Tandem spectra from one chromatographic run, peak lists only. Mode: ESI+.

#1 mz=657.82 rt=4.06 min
MEDIUM (8-33%)	595.2127 596.1135 612.1604 613.1986 614.0190 621.2280 621.9947 641.1138
LARGE (33-100%)	639.1073 640.2990

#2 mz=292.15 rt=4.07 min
SMALL (0-8%)	129.0087 247.1215
MEDIUM (8-33%)	128.0071 246.1156 248.1447 256.1548 275.0314
LARGE (33-100%)	274.0604

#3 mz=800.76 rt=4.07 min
MEDIUM (8-33%)	496.0081 695.2235 712.5856 738.2833 739.0485
LARGE (33-100%)	763.9950 765.0472 782.2863 782.8554 783.3704

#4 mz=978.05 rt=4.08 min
MEDIUM (8-33%)	377.8931 466.3990 467.0327 815.0918
LARGE (33-100%)	477.2773 551.2018 615.0738 958.5038 959.2304 959.9679

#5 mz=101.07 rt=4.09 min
SMALL (0-8%)	55.9163
MEDIUM (8-33%)	72.9152 73.8841 84.0284
LARGE (33-100%)	58.9074 82.8673

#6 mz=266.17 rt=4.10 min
SMALL (0-8%)	201.0395 204.0480 230.1273 238.1267
MEDIUM (8-33%)	206.1233 220.0978 222.0943 249.0181
LARGE (33-100%)	248.1311

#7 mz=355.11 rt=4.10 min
SMALL (0-8%)	291.2562 293.0967
MEDIUM (8-33%)	309.1014 310.1061 311.1348 319.0530 336.1711 338.0201
LARGE (33-100%)	337.0775

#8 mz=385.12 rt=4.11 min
SMALL (0-8%)	341.0605 349.9769 366.3395
MEDIUM (8-33%)	323.1187 339.0170 349.0568 368.1226
LARGE (33-100%)	367.0784

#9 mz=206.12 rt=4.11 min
SMALL (0-8%)	161.1991 162.0050 196.7984
MEDIUM (8-33%)	145.9580 159.8927 164.0704 178.1160 189.0917 191.1361
LARGE (33-100%)	188.0268

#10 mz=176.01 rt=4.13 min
SMALL (0-8%)	101.9790 133.0025 134.1348 140.1246
MEDIUM (8-33%)	115.9066 130.0259 144.0592 148.0217 159.0437
LARGE (33-100%)	157.9127

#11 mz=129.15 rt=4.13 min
SMALL (0-8%)	85.8826
MEDIUM (8-33%)	86.9982 87.8884 96.8727 100.9798
LARGE (33-100%)	83.0121 83.8795 101.9743 110.9266 111.8712

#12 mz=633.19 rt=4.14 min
SMALL (0-8%)	553.2972 561.1349 571.3378 592.1573
MEDIUM (8-33%)	579.2225 587.0850 589.2256 597.0993
LARGE (33-100%)	615.0861 616.0939

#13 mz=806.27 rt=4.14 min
MEDIUM (8-33%)	329.3053 508.4838 542.5603 681.4775 734.7663 746.6259 762.1315 766.3831 784.5715
LARGE (33-100%)	788.0652

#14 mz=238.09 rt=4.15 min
SMALL (0-8%)	161.1367 178.1035 187.0830 191.9985 194.0916 219.1201 221.0522 221.9910
MEDIUM (8-33%)	179.0375
LARGE (33-100%)	220.0427

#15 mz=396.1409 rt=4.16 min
SMALL (0-8%)	332.1496 334.0953 337.1660 352.2018 361.1176
MEDIUM (8-33%)	350.0699 360.1375 379.0352
LARGE (33-100%)	378.1113

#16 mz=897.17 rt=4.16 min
MEDIUM (8-33%)	415.4571 680.3588 692.3136 778.5422 799.5403 879.4351
LARGE (33-100%)	505.5074 861.1641 878.2167 878.8290

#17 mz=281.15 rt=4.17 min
SMALL (0-8%)	221.0040 222.1136 236.1636
MEDIUM (8-33%)	219.0255 235.1332 237.0657 253.0997 262.1433 264.0047
LARGE (33-100%)	263.0662

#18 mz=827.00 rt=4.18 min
MEDIUM (8-33%)	346.1010 486.1229 734.3000 765.6102 809.9920
LARGE (33-100%)	654.6722 783.1035 791.2286 808.1393 809.0123

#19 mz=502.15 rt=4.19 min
SMALL (0-8%)	441.1621 448.9423 459.0408 493.8197
MEDIUM (8-33%)	456.0745 458.0591 466.1761 467.0017
LARGE (33-100%)	484.0590 485.0195

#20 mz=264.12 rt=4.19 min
SMALL (0-8%)	188.1096 202.1933 205.0536 228.0941
MEDIUM (8-33%)	203.9696 218.1315 220.0893 236.0135 246.9422
LARGE (33-100%)	246.0566

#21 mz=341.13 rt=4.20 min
SMALL (0-8%)	182.0658 279.1115 296.2080 297.0491 341.1267
MEDIUM (8-33%)	294.9622 304.9978 322.1818 324.0411
LARGE (33-100%)	323.0999

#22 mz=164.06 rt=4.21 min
SMALL (0-8%)	113.0120
MEDIUM (8-33%)	146.9613
LARGE (33-100%)	121.8966

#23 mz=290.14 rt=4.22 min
SMALL (0-8%)	229.2638
MEDIUM (8-33%)	226.1584 230.1348 245.1378 246.0352 254.0790 262.0565
LARGE (33-100%)	244.0696 272.0529 272.9926

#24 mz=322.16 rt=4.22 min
SMALL (0-8%)	260.1510 262.0551 287.0277 289.9523 294.1390
MEDIUM (8-33%)	276.0351 278.1252 286.1465 305.1125
LARGE (33-100%)	304.1066

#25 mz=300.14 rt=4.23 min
SMALL (0-8%)	236.1605 240.2348 246.1295 254.0285 254.9776 256.0833
MEDIUM (8-33%)	264.0521 281.2877 283.0684
LARGE (33-100%)	282.0782

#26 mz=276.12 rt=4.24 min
SMALL (0-8%)	212.1378 233.1134 266.7812
MEDIUM (8-33%)	216.0896 230.0360 231.0211 232.0166 248.0691 259.1632
LARGE (33-100%)	258.1101

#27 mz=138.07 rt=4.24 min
MEDIUM (8-33%)	68.9794 81.9902 94.9453 110.9144 122.9747
LARGE (33-100%)	95.8881 96.9067 109.9940 119.9903 120.9655

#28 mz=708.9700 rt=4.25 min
SMALL (0-8%)	433.2693 664.1125
MEDIUM (8-33%)	629.0250 646.0415 647.2676 665.1091 672.0308 673.2718
LARGE (33-100%)	690.1612 691.1450

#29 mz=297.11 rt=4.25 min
SMALL (0-8%)	236.1072 260.9927
MEDIUM (8-33%)	235.0784 237.0008 251.0414 252.0007 253.0785 280.0961
LARGE (33-100%)	278.1335 279.0067

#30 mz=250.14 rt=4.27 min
SMALL (0-8%)	176.0781 188.0338 192.0702 208.0428
MEDIUM (8-33%)	190.0197 204.0332 206.0505 222.1953 233.1087
LARGE (33-100%)	232.0758

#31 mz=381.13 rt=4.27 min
SMALL (0-8%)	319.1661 320.0479 321.2555 345.0723
MEDIUM (8-33%)	335.0529 337.1985 364.0615
LARGE (33-100%)	363.0454

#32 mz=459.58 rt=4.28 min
MEDIUM (8-33%)	412.9531 414.1569 415.0303 416.1755 423.0854 423.9754 425.0244 443.0417
LARGE (33-100%)	441.0826 442.0518

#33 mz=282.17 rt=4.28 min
SMALL (0-8%)	194.1390 220.1590 237.0856 240.0049
MEDIUM (8-33%)	222.1297 236.1164 238.1938 246.0968 265.0633
LARGE (33-100%)	264.1081

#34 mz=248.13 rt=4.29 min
SMALL (0-8%)	204.0934 206.0657
MEDIUM (8-33%)	231.0396
LARGE (33-100%)	230.0229

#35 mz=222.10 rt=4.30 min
SMALL (0-8%)	146.9160 178.1722 203.0539 205.0221 207.0717
MEDIUM (8-33%)	101.9196 176.1709 179.9477
LARGE (33-100%)	147.9800 204.0217

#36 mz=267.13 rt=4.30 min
SMALL (0-8%)	205.1767 207.1303 231.1841 239.1455
MEDIUM (8-33%)	221.0595 223.0475 249.9925
LARGE (33-100%)	249.1141

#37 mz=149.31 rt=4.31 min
MEDIUM (8-33%)	94.1164 107.9800 121.9324 131.9914 139.8793
LARGE (33-100%)	87.0259 107.0667 120.9999 131.0155 132.9092

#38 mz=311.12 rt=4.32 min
SMALL (0-8%)	249.0276 275.1268 279.1250 281.2726 283.1176
MEDIUM (8-33%)	251.1039 265.0674 267.0210 294.0499
LARGE (33-100%)	293.1277

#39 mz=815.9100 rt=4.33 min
MEDIUM (8-33%)	469.4002 627.2295 655.5526 656.0817 762.8837 771.0822 771.5957 779.5175
LARGE (33-100%)	797.1122 798.2252

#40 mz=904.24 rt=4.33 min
MEDIUM (8-33%)	335.9097 421.1126 508.2584 669.2866 709.1631 863.9442
LARGE (33-100%)	736.0630 841.8047 885.1779 886.0609

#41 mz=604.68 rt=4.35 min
SMALL (0-8%)	550.8699 561.2164 588.1495
MEDIUM (8-33%)	543.1390 560.2118 568.1816 568.9939 569.9567
LARGE (33-100%)	586.0490 587.0471

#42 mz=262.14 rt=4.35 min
SMALL (0-8%)	200.0196 219.0319 234.0457
MEDIUM (8-33%)	202.1128 217.0637 218.1850 220.0345 245.0657
LARGE (33-100%)	216.0515 244.0754

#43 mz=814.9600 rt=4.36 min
MEDIUM (8-33%)	274.8684 559.7875 769.6559 771.1458 774.2831 798.0846 805.7149
LARGE (33-100%)	770.2532 796.1725 797.2020

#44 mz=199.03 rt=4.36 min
MEDIUM (8-33%)	68.8982 80.9035 107.0493 110.9798 114.0539
LARGE (33-100%)	82.9371 96.9559 120.9772 153.1005 180.9528

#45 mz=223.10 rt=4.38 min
SMALL (0-8%)	102.9502 129.9250 179.9691
MEDIUM (8-33%)	102.0049 148.9523 204.0215 205.0595
LARGE (33-100%)	148.0173

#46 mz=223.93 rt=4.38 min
MEDIUM (8-33%)	102.9591 178.0725 181.0333 182.0710
LARGE (33-100%)	101.9389 147.9585 148.9852 149.9551 204.9883 206.0093

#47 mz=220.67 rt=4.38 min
MEDIUM (8-33%)	174.0438 175.0206 176.0270 177.0590 177.9947 192.0331 193.0509 204.1064
LARGE (33-100%)	202.0734 202.9734

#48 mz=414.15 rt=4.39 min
SMALL (0-8%)	352.0690 369.2110
MEDIUM (8-33%)	354.1475 368.1073 370.1782 378.0594 379.1233 397.0785
LARGE (33-100%)	396.0544

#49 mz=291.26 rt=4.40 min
SMALL (0-8%)	231.0229
MEDIUM (8-33%)	232.1147 245.0664 246.0936 247.1524 248.2338 263.0181
LARGE (33-100%)	128.0244 273.0960 274.1033

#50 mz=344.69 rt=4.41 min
MEDIUM (8-33%)	284.0334 298.0308 299.1045 300.1647 301.0496 308.0338 309.0744 328.0521
LARGE (33-100%)	326.0911 327.0983

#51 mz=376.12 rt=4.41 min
SMALL (0-8%)	313.1988 316.2093
MEDIUM (8-33%)	330.0624 331.1126 332.1331 340.0691 341.0624 357.1825
LARGE (33-100%)	358.1073 359.0653

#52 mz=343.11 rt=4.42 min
SMALL (0-8%)	282.1996 283.1436 298.1067 315.1141
MEDIUM (8-33%)	297.1191 299.1751 307.0007 324.1939 326.0304
LARGE (33-100%)	325.0649

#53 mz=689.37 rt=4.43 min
MEDIUM (8-33%)	365.3603 628.3561 636.2082 643.1757 644.7706 653.2224 654.1028 661.2672
LARGE (33-100%)	671.0920 672.0336

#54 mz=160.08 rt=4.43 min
SMALL (0-8%)	88.0257 97.8855 113.9312 127.9553
MEDIUM (8-33%)	100.0225 118.0911 131.9965 142.9709 151.0599
LARGE (33-100%)	141.9665

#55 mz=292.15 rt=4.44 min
SMALL (0-8%)	129.0966 232.1514 247.1117 256.0750 273.1140
MEDIUM (8-33%)	128.0733 246.0417 248.0753 275.1151
LARGE (33-100%)	274.1699

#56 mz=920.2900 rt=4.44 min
MEDIUM (8-33%)	435.3951 595.5842 620.6443 741.3860 830.1665 856.9647 876.2809
LARGE (33-100%)	658.3011 901.9681 902.7120

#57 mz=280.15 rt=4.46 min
SMALL (0-8%)	178.0852 219.9694 238.0519
MEDIUM (8-33%)	218.1086 234.0591 236.1512 261.1072 263.0006
LARGE (33-100%)	222.0183 262.0655

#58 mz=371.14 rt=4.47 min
SMALL (0-8%)	311.0607 336.0904 343.1466
MEDIUM (8-33%)	325.1454 326.1436 327.0545 335.0261 352.1687 354.0438
LARGE (33-100%)	352.9992

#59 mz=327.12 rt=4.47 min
SMALL (0-8%)	265.2332 267.1124 281.9617 308.1562
MEDIUM (8-33%)	281.1535 283.0494 291.0078 310.0392 327.1191
LARGE (33-100%)	309.1092

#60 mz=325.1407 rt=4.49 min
SMALL (0-8%)	263.0715 265.2298 297.1927
MEDIUM (8-33%)	269.1306 279.1367 281.2653 289.1117 307.9971
LARGE (33-100%)	268.1656 307.0700

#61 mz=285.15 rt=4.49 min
SMALL (0-8%)	240.1831 257.0815
MEDIUM (8-33%)	215.0012 225.1850 239.0233 241.0459 249.0530 266.1402 268.0977
LARGE (33-100%)	267.0709

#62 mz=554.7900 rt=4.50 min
SMALL (0-8%)	493.2030 508.0002
MEDIUM (8-33%)	509.0500 510.1066 511.1286 518.1882 519.0815 538.1506
LARGE (33-100%)	536.1637 537.0923

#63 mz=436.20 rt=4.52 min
SMALL (0-8%)	409.2237
MEDIUM (8-33%)	223.0019 364.1071 392.1593 400.1813 401.0239
LARGE (33-100%)	222.0340 408.1595 418.1401 419.0286

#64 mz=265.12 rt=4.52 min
SMALL (0-8%)	219.0349 220.0181 228.9883 237.1275
MEDIUM (8-33%)	221.1279 248.0847
LARGE (33-100%)	247.0745

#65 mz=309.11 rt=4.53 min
SMALL (0-8%)	196.0678 247.0744 262.2074 263.0732 264.1736 273.0570
MEDIUM (8-33%)	265.0585 290.0993 292.0494
LARGE (33-100%)	291.0252

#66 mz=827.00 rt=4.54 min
MEDIUM (8-33%)	337.2474 382.0622 749.1567 756.3937 771.9772 786.7988 788.3937 791.2716
LARGE (33-100%)	808.1076 809.0643

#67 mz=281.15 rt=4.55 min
SMALL (0-8%)	219.1183 222.0031 253.0937
MEDIUM (8-33%)	220.9660 235.0842 236.0852 237.0479 245.0865 264.0348
LARGE (33-100%)	263.0642

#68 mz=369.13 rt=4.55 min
SMALL (0-8%)	309.1305 322.1021
MEDIUM (8-33%)	307.0615 323.1213 324.0992 325.2173 333.0315 350.1314 352.0223
LARGE (33-100%)	351.1016

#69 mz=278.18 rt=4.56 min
MEDIUM (8-33%)	204.1360 214.1431 216.0469 218.0718 232.0647 234.1007 236.0795 250.0029 261.0758
LARGE (33-100%)	260.0667

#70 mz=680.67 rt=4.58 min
SMALL (0-8%)	661.4962
MEDIUM (8-33%)	600.0782 618.1597 619.1813 635.1639 636.2096 644.1936 645.0822
LARGE (33-100%)	662.0259 663.1852

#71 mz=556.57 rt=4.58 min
SMALL (0-8%)	510.0474
MEDIUM (8-33%)	503.0114 510.8976 512.1425 513.1647 520.0667 520.9459 540.0247
LARGE (33-100%)	538.1114 539.1081

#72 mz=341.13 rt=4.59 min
SMALL (0-8%)	279.1886 281.1755 296.0059 306.1474
MEDIUM (8-33%)	295.0155 297.0936 305.0195 322.1826 324.0886
LARGE (33-100%)	323.0551

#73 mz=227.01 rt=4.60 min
MEDIUM (8-33%)	166.0697 167.0333 168.0481 179.9706 181.0932 183.0535 190.2168 210.0866
LARGE (33-100%)	208.1035 209.0872

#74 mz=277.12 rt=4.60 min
SMALL (0-8%)	217.0975 219.2124 247.0262
MEDIUM (8-33%)	213.1632 233.1228 235.2078 249.0969 260.1070
LARGE (33-100%)	231.0400 259.0259

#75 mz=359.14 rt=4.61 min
SMALL (0-8%)	297.0673 298.2173 324.2050
MEDIUM (8-33%)	313.0969 314.1409 315.1160 323.0296 340.2325
LARGE (33-100%)	341.0746 342.0730

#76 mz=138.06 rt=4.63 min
SMALL (0-8%)	105.8791
MEDIUM (8-33%)	94.9313 96.9385 108.9960 123.1563
LARGE (33-100%)	95.8930 110.0180 110.9909 119.9329 120.9867

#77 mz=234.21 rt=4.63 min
MEDIUM (8-33%)	156.1050 216.0759
LARGE (33-100%)	174.1186

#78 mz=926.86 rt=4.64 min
MEDIUM (8-33%)	620.3289 630.5615 652.1760 764.3538 798.0598 820.3923 832.7750 882.2176 890.0135
LARGE (33-100%)	907.9771

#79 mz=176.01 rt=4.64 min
SMALL (0-8%)	88.9955 132.9807 147.0486 161.1348
MEDIUM (8-33%)	115.9607 129.9618 134.0541 148.0280 159.0297
LARGE (33-100%)	157.9298

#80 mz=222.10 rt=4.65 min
SMALL (0-8%)	129.9393 147.0042 179.9217
MEDIUM (8-33%)	102.0213 204.0657
LARGE (33-100%)	148.0040

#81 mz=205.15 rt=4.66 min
SMALL (0-8%)	168.9072 174.0981
MEDIUM (8-33%)	158.9079 161.0008 162.0043 162.9387 177.0079 188.0260
LARGE (33-100%)	159.9791 186.9709

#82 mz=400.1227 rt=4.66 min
SMALL (0-8%)	338.3330 340.2489 381.1424
MEDIUM (8-33%)	286.2290 354.0753 356.1588 364.0894 365.1182
LARGE (33-100%)	382.1085 383.0628

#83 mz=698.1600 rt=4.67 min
MEDIUM (8-33%)	333.3705 634.2055 636.3073 652.0162 662.9012 679.1277 681.0096
LARGE (33-100%)	654.1391 662.1923 680.0367

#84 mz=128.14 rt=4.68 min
SMALL (0-8%)	86.0370 109.9088
MEDIUM (8-33%)	99.9835 100.9900
LARGE (33-100%)	82.9344 110.9405

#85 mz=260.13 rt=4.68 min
MEDIUM (8-33%)	170.0326 186.0381 196.0622 198.1128 214.0820 215.0297 216.0862 224.0280 242.9918
LARGE (33-100%)	242.0347

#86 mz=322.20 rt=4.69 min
SMALL (0-8%)	260.1626 286.2186
MEDIUM (8-33%)	208.0751 262.1031 276.0369 278.0926 294.1432 305.0909
LARGE (33-100%)	192.1293 304.1146

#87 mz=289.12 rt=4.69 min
MEDIUM (8-33%)	228.1665 229.1324 230.1482 243.1083 244.0948 261.0747 270.0820 272.0760
LARGE (33-100%)	245.0880 271.0438

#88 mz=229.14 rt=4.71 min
SMALL (0-8%)	183.1128 201.1759
MEDIUM (8-33%)	116.0439 128.9481 146.8464 183.9840 184.9834 193.2054 212.1328
LARGE (33-100%)	211.0311

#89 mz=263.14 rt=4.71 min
SMALL (0-8%)	203.1386
MEDIUM (8-33%)	217.0845 218.0652 219.0930 220.0692 221.0276 235.1354 244.1298 246.0280
LARGE (33-100%)	245.1120

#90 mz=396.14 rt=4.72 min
SMALL (0-8%)	332.2183 334.1150 336.1539 350.1917 351.0164 361.0464
MEDIUM (8-33%)	352.2048 360.0672 379.0218
LARGE (33-100%)	378.0226

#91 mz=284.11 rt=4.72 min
SMALL (0-8%)	131.9850 223.2141 224.0667 240.1858 248.2218 284.1139
MEDIUM (8-33%)	238.0017 265.1603 267.0127
LARGE (33-100%)	266.0956

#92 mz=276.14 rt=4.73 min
SMALL (0-8%)	187.9696 217.0780
MEDIUM (8-33%)	214.1061 216.0981 230.1598 231.0085 240.0125
LARGE (33-100%)	232.0614 258.0857 259.0755

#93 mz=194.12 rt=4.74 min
SMALL (0-8%)	135.0064 138.0461 148.0289 152.0832 166.0658 176.9957
MEDIUM (8-33%)	152.9028
LARGE (33-100%)	149.0182 176.0280

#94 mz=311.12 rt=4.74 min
SMALL (0-8%)	251.1387
MEDIUM (8-33%)	249.0683 264.9968 267.0685 275.0268 294.1282
LARGE (33-100%)	293.0529

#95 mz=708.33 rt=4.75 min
MEDIUM (8-33%)	535.3205 574.2146 626.5449 628.2034 664.3024 671.7499 691.1248 698.8234
LARGE (33-100%)	673.0472 690.2438

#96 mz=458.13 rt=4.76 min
SMALL (0-8%)	395.1191 414.1537 421.2575
MEDIUM (8-33%)	412.1547 413.2095 422.1635 423.0111
LARGE (33-100%)	439.1259 440.0837 441.0965

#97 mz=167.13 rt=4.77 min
SMALL (0-8%)	123.9875
MEDIUM (8-33%)	124.9620 138.9175 140.0240 148.9678 150.0828
LARGE (33-100%)	110.9621

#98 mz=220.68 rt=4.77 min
MEDIUM (8-33%)	174.1365 174.9539 176.1583 177.0985 177.9847 179.0143 192.0496 204.0961
LARGE (33-100%)	202.0836 203.0773

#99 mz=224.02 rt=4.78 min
MEDIUM (8-33%)	101.9540 148.0237 149.0326 164.0131 178.0116 180.0221 207.1364
LARGE (33-100%)	150.0171 205.0730 206.0290

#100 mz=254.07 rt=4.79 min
SMALL (0-8%)	211.9413
MEDIUM (8-33%)	83.9376 162.0471 194.1217 208.1023 237.0347
LARGE (33-100%)	101.9668 179.9912 235.1141 236.0572

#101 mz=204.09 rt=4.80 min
SMALL (0-8%)	160.0065
MEDIUM (8-33%)	125.9559 138.1493 158.0626 161.9408 167.9791 175.9454 187.0392
LARGE (33-100%)	186.0721

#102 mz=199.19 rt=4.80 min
MEDIUM (8-33%)	98.0348 153.0869 155.0001 156.9924 163.1310 167.1155 170.9796 182.0348
LARGE (33-100%)	157.8560 180.9895

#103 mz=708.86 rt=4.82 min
MEDIUM (8-33%)	619.2927 654.9328 663.1396 664.2718 665.0594 665.6826 672.9317 686.9351
LARGE (33-100%)	690.1353 691.1393

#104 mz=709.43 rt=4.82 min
SMALL (0-8%)	663.3442
MEDIUM (8-33%)	501.7342 608.1793 629.1032 666.2213 672.8182 673.7756 691.7853 692.3034
LARGE (33-100%)	691.1277

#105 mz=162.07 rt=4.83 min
SMALL (0-8%)	116.0519 134.0613 136.9029 137.9959 145.0753 152.8834
MEDIUM (8-33%)	142.1549
LARGE (33-100%)	118.8593 119.8703 143.9645

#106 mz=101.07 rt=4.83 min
SMALL (0-8%)	57.9704
MEDIUM (8-33%)	55.9341 73.0455 73.9656
LARGE (33-100%)	83.0195

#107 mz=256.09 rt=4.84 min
SMALL (0-8%)	76.0097 129.9669 223.1279
MEDIUM (8-33%)	164.0091 179.9690 237.1523
LARGE (33-100%)	101.9576 150.0322 182.0264 238.0871

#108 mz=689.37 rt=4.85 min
SMALL (0-8%)	597.2235 601.2408 679.5983
MEDIUM (8-33%)	588.5748 625.1361 627.0869 645.1562 653.3087 671.9296
LARGE (33-100%)	670.9858

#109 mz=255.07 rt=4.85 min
SMALL (0-8%)	129.9693
MEDIUM (8-33%)	83.9427 102.9529 162.0121 180.9164 222.0583 236.0224 237.0437
LARGE (33-100%)	101.9498 179.9700

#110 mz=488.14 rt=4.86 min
SMALL (0-8%)	425.1915
MEDIUM (8-33%)	426.3762 434.8709 443.1320 444.1525 451.9785
LARGE (33-100%)	452.8847 469.2426 470.1897 471.0085

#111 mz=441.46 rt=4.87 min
SMALL (0-8%)	377.1086 395.0917 396.0450 398.1502 424.9883
MEDIUM (8-33%)	397.2458 405.0155 406.1660
LARGE (33-100%)	423.0151 423.9920

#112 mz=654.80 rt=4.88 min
MEDIUM (8-33%)	575.4153 593.0180 595.1448 610.1938 611.1128 618.2274 619.1557 637.9990
LARGE (33-100%)	636.0503 637.0904

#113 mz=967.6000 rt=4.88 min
MEDIUM (8-33%)	589.0999 950.0649
LARGE (33-100%)	592.1654 839.7125 861.0681 905.3656 914.1650 931.2482 948.7101 949.2477

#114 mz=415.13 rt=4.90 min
SMALL (0-8%)	355.2308 380.0219 406.3018
MEDIUM (8-33%)	353.1801 368.9447 371.0876 379.0952 396.2436
LARGE (33-100%)	397.0553 398.1017

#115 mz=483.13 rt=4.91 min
SMALL (0-8%)	421.1560 422.2180 436.2688 446.0621
MEDIUM (8-33%)	438.1309 439.0716 446.9999 465.9714
LARGE (33-100%)	464.0034 465.0876

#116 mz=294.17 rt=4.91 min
SMALL (0-8%)	208.1929 230.0580 266.1657 275.1603
MEDIUM (8-33%)	234.0948 248.0972 250.1157 258.1381 277.1603
LARGE (33-100%)	276.0897

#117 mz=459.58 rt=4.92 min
MEDIUM (8-33%)	397.1183 398.1293 415.1357 416.2435 423.0001 424.0510 425.0803 443.0269
LARGE (33-100%)	441.0336 442.0932

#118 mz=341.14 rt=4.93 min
SMALL (0-8%)	296.2494 322.1205
MEDIUM (8-33%)	295.0664 297.0969 305.1440 324.0220
LARGE (33-100%)	323.0531

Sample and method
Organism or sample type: Ircinia campana
Acquired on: 7T LTQ FT Ultra, Thermo Fisher Scientific
Study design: Dissolved organic matter in reef seawater was profiled to test how sponge metabolism changes its composition. Seawater entering (inhalant) and exiting (exhalent) two Caribbean sponge species was compared with off reef seawater.
Sample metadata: treatment: exhalent seawater; material: seawater dissolved organic matter extract; method: reverse phase LC, positive ESI, FT-ICR; setting: near-shore hard bottom reef
Dataset: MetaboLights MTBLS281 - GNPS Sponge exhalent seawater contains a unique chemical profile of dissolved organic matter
